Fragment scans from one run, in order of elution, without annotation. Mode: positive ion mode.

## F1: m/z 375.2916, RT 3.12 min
270.244:100 271.245:29 373.161:12 357.211:10 344.080:9 226.214:9 323.164:9 131.002:9 223.072:8 153.053:8 271.139:8 349.191:8 207.103:8 157.007:8 209.155:8 235.136:8 237.912:8 300.142:7

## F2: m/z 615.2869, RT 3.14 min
393.209:100 613.302:88 423.198:87 381.188:74 517.251:69 573.271:56 438.284:49 453.218:48 259.098:46 424.202:46 593.801:46 261.131:45 297.178:45 237.158:44 585.338:44 523.281:41 300.132:40 341.110:40

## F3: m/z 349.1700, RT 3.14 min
347.183:100 231.850:51 238.102:51 169.037:43 200.115:43 284.128:42 211.004:41 224.972:41 320.231:40 138.014:39 167.088:38 182.126:38 319.153:37 131.085:36 305.124:36 214.985:36 291.131:36 309.144:35

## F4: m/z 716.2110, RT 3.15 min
629.341:100 217.133:97 444.151:80 472.147:79 713.381:76 365.228:66 630.345:65 377.194:60 698.263:57 254.006:55 375.077:54 500.258:50 325.077:48 712.336:45 172.116:42 261.131:42 430.206:41 542.203:41

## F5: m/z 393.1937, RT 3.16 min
270.243:100 271.243:38 327.105:20 309.166:15 192.071:15 352.130:14 200.073:14 385.231:14 138.056:13 237.127:13 245.133:13 181.016:13 379.119:13 181.099:12 149.022:12 177.084:12 280.194:12 316.139:11

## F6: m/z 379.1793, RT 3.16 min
377.195:100 107.051:73 323.176:58 339.214:51 173.040:50 377.111:48 168.048:47 225.084:46 299.195:45 201.068:44 293.114:43 328.124:43 363.227:43 165.100:41 335.161:41 268.058:41 314.267:40 263.125:39

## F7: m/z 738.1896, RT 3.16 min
393.213:100 395.244:87 394.222:60 245.049:59 379.208:57 365.223:52 710.267:50 631.318:48 525.291:44 736.352:38 240.072:37 394.183:34 333.150:34 265.114:33 363.232:32 486.099:32 599.303:32 667.369:32

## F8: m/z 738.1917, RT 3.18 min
710.252:100 365.230:52 393.218:47 711.252:32 395.241:30 379.205:23 397.168:22 377.183:21 381.214:21 387.202:20 336.076:19 735.484:18 563.189:17 705.319:17 620.200:17 735.375:17 647.193:16 358.121:15

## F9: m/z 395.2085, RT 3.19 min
393.225:100 393.192:26 309.170:14 310.265:13 119.108:12 207.169:12 225.116:12 295.066:12 354.174:12 233.066:11 266.149:11 110.072:11 159.081:11 203.022:11 375.190:11 185.103:11 206.087:11 257.111:11

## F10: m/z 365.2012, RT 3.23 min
363.213:100 317.235:34 217.086:31 324.671:28 278.070:27 324.171:26 228.174:26 275.204:26 323.663:26 363.290:25 344.190:23 126.967:23 135.075:23 263.274:23 257.086:22 96.869:21 244.062:21 306.098:21

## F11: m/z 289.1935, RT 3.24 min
133.100:100 209.115:91 267.023:78 207.071:77 287.030:73 217.044:71 184.122:68 271.172:67 269.176:63 142.078:62 170.092:62 174.146:62 203.147:60 211.140:60 209.198:59 253.107:59 278.027:59 287.307:59

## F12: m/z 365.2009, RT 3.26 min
363.213:100 286.306:24 248.023:20 217.082:18 189.036:18 337.128:18 147.078:17 227.158:17 276.175:17 303.676:17 307.160:17 182.075:17 209.161:17 247.095:17 235.161:16 256.996:16 257.028:16 307.227:16

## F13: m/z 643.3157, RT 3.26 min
583.306:100 599.270:98 275.078:79 277.102:61 567.242:59 433.199:49 391.312:46 189.044:45 528.996:45 283.099:44 302.117:44 505.031:44 219.019:42 319.107:42 600.279:41 639.833:41 135.119:40 269.111:40

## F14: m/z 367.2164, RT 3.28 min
365.231:100 365.192:7 301.184:6 262.077:5 276.056:5 295.123:5 211.091:5 305.694:5 333.081:5 341.100:5 347.243:5 184.019:4 183.103:4 307.021:4 330.168:4 206.070:4 309.701:4 338.122:4

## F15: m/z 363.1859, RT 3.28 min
361.196:100 293.063:19 172.080:17 339.247:17 283.093:17 225.085:17 289.185:17 175.082:16 329.210:16 260.142:16 311.142:15 323.158:15 332.145:15 264.230:15 155.105:14 255.101:14 239.178:13 273.095:13

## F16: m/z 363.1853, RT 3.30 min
361.198:100 361.152:42 308.728:32 229.173:30 307.154:30 137.024:27 326.069:27 140.987:27 306.119:27 325.179:26 354.211:26 119.054:25 339.135:25 285.129:25 295.107:25 227.057:24 235.011:24 263.109:24

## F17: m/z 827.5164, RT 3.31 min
767.556:100 715.659:90 427.174:71 426.944:68 625.822:67 449.207:62 429.167:59 367.234:56 507.265:55 677.995:55 129.050:54 226.951:54 448.743:54 403.234:51 645.387:51 163.114:50 412.182:50 416.264:50

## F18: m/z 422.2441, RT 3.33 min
413.253:100 383.267:98 143.076:77 334.248:77 228.920:72 299.254:70 181.054:68 322.247:67 327.192:66 105.070:64 148.120:64 337.216:64 321.230:63 343.257:62 169.092:61 348.274:61 365.243:61 374.762:61

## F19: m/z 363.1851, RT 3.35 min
361.203:100 194.986:89 225.098:80 157.112:76 173.944:74 237.127:74 334.237:73 240.066:70 271.034:70 221.041:69 186.131:66 237.094:66 254.054:65 116.966:63 147.076:63 277.148:62 331.185:62 322.258:61

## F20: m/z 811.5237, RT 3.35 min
362.233:100 406.104:95 480.069:95 757.247:95 439.161:94 349.092:89 635.111:85 300.136:84 411.205:84 429.225:84 477.170:84 779.313:84 795.377:84 597.075:81 527.451:79 252.054:77 738.560:77 493.136:76

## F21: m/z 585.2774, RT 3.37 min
583.308:100 275.074:29 298.078:20 311.061:19 277.085:19 511.251:17 271.060:15 286.173:15 375.216:15 201.133:14 171.093:13 255.115:13 300.141:13 422.782:13 402.252:13 445.038:13 517.069:13 583.091:13

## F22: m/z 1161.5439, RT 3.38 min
597.339:100 738.970:86 1093.206:76 994.554:69 809.695:66 551.118:64 599.084:64 201.062:63 599.294:63 368.257:60 452.245:60 601.244:60 464.270:59 868.860:59 601.771:57 462.762:56 585.322:54 1101.129:54

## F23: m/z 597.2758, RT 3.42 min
275.071:100 528.486:38 569.268:33 561.084:31 255.162:26 248.148:25 399.093:25 421.697:25 309.027:24 581.209:24 206.980:23 249.005:23 276.076:23 519.172:23 354.204:23 307.150:23 519.987:23 559.017:23

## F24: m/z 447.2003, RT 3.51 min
261.131:100 262.137:76 445.272:50 444.366:31 323.279:28 298.266:26 444.238:26 212.086:26 322.886:25 391.170:25 299.050:25 319.772:25 365.284:24 225.076:24 439.217:23 315.905:22 214.912:22 273.098:22

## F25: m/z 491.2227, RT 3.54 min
305.157:100 306.156:18 284.175:8 440.213:7 489.256:6 292.922:6 305.050:5 305.224:5 477.251:5 234.057:5 205.108:5 263.900:5 421.693:5 448.022:5 474.135:5 219.968:5 242.076:5 467.800:5

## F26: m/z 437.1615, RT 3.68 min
147.080:100 385.197:78 432.783:78 430.197:75 338.190:71 403.191:69 357.287:68 281.089:65 241.200:64 343.144:64 410.166:64 167.001:62 275.090:61 304.691:61 305.167:61 369.271:61 378.289:61 223.074:60

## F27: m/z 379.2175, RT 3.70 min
377.193:100 310.232:67 371.857:44 317.051:40 263.127:37 243.791:36 327.233:34 262.083:34 364.249:34 147.109:33 283.112:33 337.115:33 137.131:33 185.829:33 107.051:32 203.071:32 331.159:32 377.136:32

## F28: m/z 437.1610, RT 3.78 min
396.269:100 435.278:48 405.765:47 405.279:42 187.108:29 406.273:28 219.147:25 377.185:25 148.047:25 191.112:25 207.090:24 314.085:24 397.270:24 398.261:24 245.110:24 370.270:24 275.103:23 303.092:23

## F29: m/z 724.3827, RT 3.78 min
437.191:100 438.197:33 439.195:10 640.933:5 529.515:4 631.247:4 379.249:4 250.072:4 311.163:3 341.804:3 379.885:3 502.278:3 529.089:3 645.215:3 694.322:3 257.094:3 273.081:3 307.169:3

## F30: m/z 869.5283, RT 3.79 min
453.167:100 454.169:57 455.166:20 456.167:15 143.087:11 345.145:9 810.602:9 325.235:9 452.242:8 511.331:8 182.077:8 499.730:8 525.849:8 454.229:8 575.225:8 749.563:8 447.006:7 825.005:7

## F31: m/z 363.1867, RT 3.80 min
361.199:100 322.108:38 135.082:30 315.194:28 321.039:28 129.058:27 285.958:27 273.120:26 147.119:26 235.127:26 346.429:26 243.095:25 149.027:25 236.091:23 251.117:22 347.208:22 249.965:22 275.127:22

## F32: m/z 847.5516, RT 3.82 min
829.598:100 769.579:60 831.611:60 787.586:54 811.590:54 752.572:46 812.604:43 715.560:42 751.566:40 317.249:36 197.130:35 393.221:33 175.144:31 619.501:30 149.137:29 655.530:29 807.996:29 830.602:29

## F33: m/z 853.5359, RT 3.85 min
793.591:100 379.238:95 150.139:80 605.968:76 795.608:73 369.076:66 428.860:66 137.068:65 354.835:65 761.124:61 465.868:59 431.319:56 402.724:55 159.117:54 330.227:54 802.233:54 374.136:52 387.771:52

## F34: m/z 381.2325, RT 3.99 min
379.247:100 379.210:34 120.985:30 134.035:27 343.233:27 238.067:26 379.373:26 236.094:24 328.014:24 316.056:24 341.172:24 352.168:23 302.891:23 304.976:22 145.105:21 215.054:21 307.124:21 225.102:20

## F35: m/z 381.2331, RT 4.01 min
379.245:100 335.128:22 221.105:20 157.029:16 187.077:13 287.093:13 293.173:12 353.813:12 297.094:12 85.883:11 253.166:11 268.197:11 327.089:11 341.054:11 320.152:11 232.937:10 262.963:10 258.174:10

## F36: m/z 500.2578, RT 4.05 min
133.063:100 390.173:94 210.119:92 173.081:86 276.154:83 146.097:80 402.245:79 347.159:77 417.281:76 177.112:74 438.194:74 155.042:71 383.726:68 124.077:67 133.083:67 453.216:65 226.912:64 254.145:64

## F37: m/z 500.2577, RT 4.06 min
497.289:100 498.234:99 180.093:69 188.095:65 199.127:65 433.143:65 348.206:64 497.248:60 437.182:59 369.229:56 384.393:56 471.057:56 454.271:55 166.090:53 464.078:53 485.220:53 344.879:52 390.767:52

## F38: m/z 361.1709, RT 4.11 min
221.114:100 359.218:85 359.180:81 343.196:72 274.124:71 128.052:67 321.147:66 312.157:65 262.157:63 279.986:59 351.134:59 279.085:55 133.104:54 225.132:54 247.086:54 316.091:54 326.877:54 321.916:53

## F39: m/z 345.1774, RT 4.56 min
343.185:100 261.144:81 235.130:31 333.661:28 270.133:26 343.227:25 199.074:24 181.053:21 334.010:20 153.905:20 165.086:19 275.161:19 343.128:19 214.133:19 309.189:18 163.999:18 194.122:18 246.145:18

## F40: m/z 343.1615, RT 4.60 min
261.147:100 289.225:62 165.160:56 296.118:50 311.190:50 112.118:46 341.268:46 267.087:43 277.078:43 311.222:43 238.003:42 245.188:41 341.165:41 194.133:40 301.892:39 107.965:38 188.213:38 235.129:38

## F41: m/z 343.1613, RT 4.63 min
296.115:100 257.912:91 124.026:80 309.115:80 301.166:75 341.172:75 196.193:74 121.070:71 270.925:66 287.066:66 312.153:66 313.092:66 144.981:65 112.045:63 302.217:63 199.145:60 201.152:60 270.732:60

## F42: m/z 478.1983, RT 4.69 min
476.302:100 369.126:43 467.243:43 352.119:42 431.382:42 392.161:40 452.196:40 227.062:39 309.129:39 222.059:38 448.181:38 395.157:36 456.191:36 299.165:35 338.018:34 222.011:33 223.044:33 255.972:33

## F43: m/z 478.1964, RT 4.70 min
416.863:100 233.111:97 439.270:97 451.257:93 433.119:88 445.246:88 449.695:88 388.160:85 445.187:80 459.862:80 144.070:78 232.125:78 424.167:78 476.246:78 167.081:75 237.936:75 370.152:75 232.034:71

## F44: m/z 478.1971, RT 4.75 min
478.234:100

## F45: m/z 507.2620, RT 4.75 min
402.757:100 177.110:98 478.586:93 456.285:91 505.323:91 373.902:89 84.984:82 505.253:82 300.842:79 361.172:73 184.902:71 504.788:71 464.208:70 208.005:68 259.115:68 401.173:68 216.072:64 222.112:64

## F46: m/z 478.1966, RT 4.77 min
450.291:100

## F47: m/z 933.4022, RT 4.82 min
478.233:100 480.229:37 479.237:35 481.234:9 424.130:2 183.000:2 338.718:2 478.096:2 478.320:1 544.845:1 620.341:1 91.058:1 401.317:1 475.217:1 226.951:1 218.062:1 415.276:1 364.804:1

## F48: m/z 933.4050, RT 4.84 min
478.233:100 480.231:28 479.235:24 481.230:7 482.251:2 281.220:1 282.222:1 442.114:1 227.956:1 480.145:1 481.301:1

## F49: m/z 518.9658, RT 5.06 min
489.493:100 480.188:70 480.987:59 485.286:59 320.680:57 221.135:56 481.264:56 361.176:53 486.212:53 226.116:52 263.134:51 292.156:51 232.128:48 465.942:47 494.270:47 163.101:45 353.832:45 419.227:45

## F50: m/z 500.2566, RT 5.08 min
243.150:100 497.284:88 497.827:76 493.258:74 497.196:69 281.084:58 392.197:58 155.099:54 233.186:53 439.262:52 463.276:52 314.891:50 422.964:50 489.808:50 199.125:49 212.135:49 483.268:49 207.142:47

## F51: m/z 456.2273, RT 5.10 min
424.224:100 425.230:61 218.056:31 219.057:30 164.069:27 453.263:25 177.114:23 426.230:23 140.095:22 221.135:22 239.147:21 254.828:21 408.220:20 389.209:20 262.899:19 136.073:19 276.162:19 412.905:19

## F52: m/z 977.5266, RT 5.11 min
929.164:100 859.768:94 840.558:92 957.029:92 975.511:92 397.865:90 946.531:90 587.239:88 730.872:88 352.886:84 909.652:82 942.477:80 226.952:78 235.197:78 371.164:78 854.577:78 931.993:78 599.483:73

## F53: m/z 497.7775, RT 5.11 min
489.302:100 209.117:85 133.087:78 434.745:75 177.110:63 433.246:63 489.803:63 433.740:55 496.209:54 165.093:51 464.260:49 287.180:47 304.195:47 155.098:44 452.477:44 463.266:41 146.093:41 315.195:41

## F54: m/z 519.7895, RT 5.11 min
511.314:100 455.254:99 147.081:98 507.501:92 188.101:68 259.205:66 133.086:62 182.089:62 344.164:62 199.123:61 365.706:61 512.312:60 225.091:59 277.209:57 337.124:57 221.132:56 463.232:56 503.842:56

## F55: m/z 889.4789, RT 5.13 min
205.046:100 220.946:89 755.450:86 265.172:84 718.333:84 775.794:82 801.110:82 570.355:81 754.198:77 183.111:75 490.130:75 887.161:74 745.806:72 886.615:72 714.727:70 595.261:68 812.862:68 874.564:68

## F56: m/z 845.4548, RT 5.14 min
768.650:100 744.264:93 742.347:82 235.191:79 440.874:79 827.084:77 237.154:74 353.238:74 128.952:69 449.245:69 517.548:67 635.215:67 688.548:67 174.031:66 347.176:66 636.756:66 809.016:66 651.279:64

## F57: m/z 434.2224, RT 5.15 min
431.756:100 177.112:71 387.233:69 133.086:68 369.144:55 155.098:46 351.128:46 367.711:43 222.148:42 431.248:40 367.201:39 326.288:39 390.061:37 409.234:37 432.253:37 189.025:36 423.263:36 113.137:34

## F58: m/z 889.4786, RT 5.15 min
885.607:100 489.215:51 886.604:50 887.469:44 719.177:42 639.244:40 818.233:40 347.165:39 869.587:38 215.090:37 883.431:37 302.228:36 347.220:36 107.965:35 233.185:35 792.914:35 807.923:35 541.772:34

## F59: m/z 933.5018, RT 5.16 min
478.243:100 226.958:99 930.002:84 149.103:79 138.032:76 930.617:73 133.983:67 862.478:67 753.500:64 850.708:64 806.662:63 871.342:63 877.609:63 828.281:61 900.415:61 502.030:60 929.613:60 321.219:58

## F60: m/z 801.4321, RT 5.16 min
712.899:100 799.472:95 393.227:85 390.950:74 395.705:74 672.705:74 713.324:74 494.812:73 698.389:73 150.098:70 211.134:70 586.189:70 188.063:67 480.260:67 648.616:67 238.072:65 465.226:64 558.118:64

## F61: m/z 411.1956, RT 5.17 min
409.234:100 177.119:45 295.189:41 409.173:40 354.695:38 164.104:36 371.162:36 341.187:35 230.111:34 279.166:34 158.101:34 333.005:33 178.115:32 121.063:31 284.128:31 403.689:31 347.213:30 197.045:30

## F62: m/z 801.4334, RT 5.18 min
798.547:100 691.931:77 799.470:77 797.548:67 331.172:63 211.131:62 577.898:61 251.104:60 590.668:60 307.052:56 560.867:56 636.867:56 566.702:54 780.668:54 133.084:52 487.214:52 553.235:52 577.822:52

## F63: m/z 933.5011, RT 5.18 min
765.795:100 929.616:85 211.151:82 899.800:82 717.102:80 803.500:80 624.121:78 277.221:76 607.573:76 730.039:76 884.928:76 341.236:75 917.525:75 340.270:73 509.221:73 833.305:73 315.181:71 444.387:71

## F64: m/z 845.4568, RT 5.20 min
841.568:100 842.572:68

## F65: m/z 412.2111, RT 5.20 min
409.235:100 409.736:48 410.233:21 371.160:21 165.091:18 200.100:17 133.084:16 233.068:16 221.138:15 353.217:12 74.922:12 398.970:12 265.162:11 243.121:11 218.171:11 356.225:11 240.112:10 306.150:10

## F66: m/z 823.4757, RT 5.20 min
277.214:100 177.115:97 757.470:94 758.479:78 365.257:66 235.136:55 353.218:48 485.289:48 133.085:45 819.471:43 221.140:41 309.187:40 321.245:38 820.460:37 233.189:37 673.461:36 93.072:35 131.070:30

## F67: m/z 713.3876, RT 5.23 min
233.190:100

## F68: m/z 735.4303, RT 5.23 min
277.218:100 233.190:93 177.113:89 133.087:73 623.360:65 397.239:52 265.162:51 175.095:49 221.139:45 624.363:44 365.276:35 353.215:35 309.188:33 321.252:33 165.092:33 303.230:33 278.215:28 131.069:28

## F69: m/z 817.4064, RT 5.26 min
773.436:100 621.279:32 510.599:31 774.445:31 353.140:29 663.938:29 796.526:27 752.018:27 779.050:27 309.189:26 771.454:26 177.118:25 562.144:25 144.001:25 359.220:25 410.244:25 756.248:25 800.079:25

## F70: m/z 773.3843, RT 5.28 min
729.411:100 189.041:33 729.463:24 409.233:23 728.914:23 730.393:22 133.088:21 330.210:21 368.080:20 664.138:20 508.905:19 161.054:19 265.172:19 600.584:19 698.230:19 764.720:19 263.160:18 435.031:18

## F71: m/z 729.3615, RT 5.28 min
387.220:100 686.388:88 133.086:73 617.086:69 669.409:67 266.996:65 455.499:65 623.359:65 149.093:64 657.085:61 366.231:60 409.227:57 352.856:56 685.379:53 727.367:52 303.103:51 365.208:51 725.421:51

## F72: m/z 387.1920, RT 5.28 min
347.171:100 227.106:98 366.208:88 321.114:81 259.083:78 277.094:77 133.063:76 331.169:74 251.079:71 159.075:66 365.706:66 160.076:62 365.115:62 365.202:62 234.074:59 271.135:59 365.126:59 133.085:57

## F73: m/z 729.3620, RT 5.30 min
686.387:100 641.356:53 685.371:50 727.487:40 239.098:38 294.990:37 387.220:36 391.772:36 347.216:34 365.710:34 407.170:34 689.660:34 435.334:33 198.132:32 223.149:32 455.070:32 727.373:32 387.718:30

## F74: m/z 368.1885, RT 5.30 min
365.711:100 365.208:44 366.212:30 277.097:10 315.177:8 233.073:8 322.115:7 241.108:7 175.077:6 139.056:6 366.145:6 273.121:6 331.159:6 209.112:6 194.017:6 195.063:5 240.120:5 264.893:5

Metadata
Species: Cyanobacteria
Mass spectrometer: maXis
Preparation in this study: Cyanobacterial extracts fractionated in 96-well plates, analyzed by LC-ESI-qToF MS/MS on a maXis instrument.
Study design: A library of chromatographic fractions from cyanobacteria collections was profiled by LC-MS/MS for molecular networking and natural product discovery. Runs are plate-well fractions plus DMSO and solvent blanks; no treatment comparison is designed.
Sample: method: LC-ESI-qToF MS/MS, maXis
Dataset: Cyanobacteria
